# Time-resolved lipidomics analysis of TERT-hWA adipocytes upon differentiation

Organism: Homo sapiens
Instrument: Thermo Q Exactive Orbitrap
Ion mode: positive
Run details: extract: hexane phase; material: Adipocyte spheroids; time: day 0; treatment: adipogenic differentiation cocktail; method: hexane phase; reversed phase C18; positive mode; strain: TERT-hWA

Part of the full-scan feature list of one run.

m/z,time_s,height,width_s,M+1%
582.8632,860,4.2e4,46,-
326.2543,860,4.0e4,78,-
276.1195,860,3.9e4,78,-
320.2436,860,3.9e4,38,-
317.1154,863,2.1e5,443,-
616.5653,863,1.1e5,11,-
642.5818,863,8.1e4,13,-
271.0332,863,6.5e4,219,-
830.8085,863,5.1e4,78,-
335.1749,863,4.8e4,166,-
359.2544,863,4.3e4,67,-
702.5376,863,4.2e4,70,-
319.2846,863,3.8e4,29,-
296.2436,863,3.3e4,13,-
687.4422,866,5.1e4,13,-
299.2585,866,5.0e4,54,-
338.2691,866,4.6e4,19,-
328.3215,866,4.6e4,80,-
541.4509,866,4.5e4,72,-
538.8007,868,6.1e4,318,-
402.3584,868,5.5e4,539,-
400.9035,868,5.1e4,150,-
310.2010,868,4.9e4,16,-
674.7764,868,4.5e4,27,-
300.2539,868,4.3e4,35,-
751.5653,868,4.0e4,16,-
322.2957,868,3.8e4,54,-
384.3476,868,3.8e4,40,-
544.4741,871,1.7e5,13,42
572.5053,871,9.1e4,13,-
565.4042,871,7.4e4,13,-
393.2887,871,6.1e4,38,-
495.8346,874,4.8e4,107,-
480.1587,874,4.0e4,54,-
529.4629,876,1.2e5,16,-
597.4654,876,7.3e4,11,-
604.5671,876,5.8e4,13,-
896.6206,879,1.9e5,11,70
784.6455,879,1.0e5,11,-
276.1810,879,4.4e4,67,-
851.5615,882,1.6e5,13,61
889.5179,882,1.1e5,13,-
268.1548,882,5.8e4,353,-
253.2164,882,4.8e4,56,-
954.7570,882,4.7e4,29,-
293.2104,884,3.7e4,37,-
792.5935,887,1.4e5,13,61
798.6284,887,6.4e4,11,-
276.2174,887,5.1e4,96,-
427.8474,890,4.4e4,142,-
316.1755,890,4.3e4,11,-
736.5450,892,3.8e4,24,-
332.0060,895,4.7e4,129,-
378.3584,895,4.4e4,43,-
708.8201,898,4.0e4,32,-
286.2745,898,3.6e4,75,-
800.3058,901,7.9e4,13,64
645.5440,903,2.2e5,16,42
640.5888,903,1.2e5,16,-
694.7196,903,1.0e5,14,-
631.5552,903,6.0e4,14,-
283.1755,903,4.9e4,80,-
397.1843,903,4.9e4,57,-
305.2524,903,4.0e4,27,-
344.0350,903,3.4e4,11,-
431.2385,906,4.4e4,27,-
635.8806,906,4.1e4,32,-
300.1139,906,3.9e4,19,-
327.3820,909,4.3e4,88,-
619.5284,911,1.7e5,16,44
614.5732,911,6.8e4,11,-
272.2225,911,5.4e4,88,-
352.2338,914,4.6e4,80,-
635.5034,914,4.4e4,16,-
278.1318,914,4.2e4,54,-
367.2272,917,1.6e5,13,-
950.6674,917,9.8e4,11,-
489.3950,917,7.2e4,13,-
1032.7743,917,4.9e4,153,-
606.7881,917,4.6e4,51,-
309.2838,917,3.9e4,19,-
316.1755,917,3.7e4,32,-
849.5466,919,1.7e5,13,64
562.5208,919,1.3e5,19,47
772.6463,919,1.0e5,11,-
787.8426,919,4.3e4,86,-
399.2504,919,4.2e4,38,-
479.3943,919,4.0e4,16,-
539.5425,919,3.5e4,24,-
429.3196,922,4.1e4,78,-
375.2144,922,4.1e4,70,-
593.4344,925,1.5e5,13,41
600.5366,925,9.6e4,11,-
529.4628,925,7.3e4,21,-
261.1313,925,4.4e4,134,-
381.3415,925,3.7e4,29,-
641.5129,927,4.6e4,16,-
327.3820,927,4.3e4,43,-
276.2174,927,4.3e4,21,-
480.1586,930,4.4e4,81,-
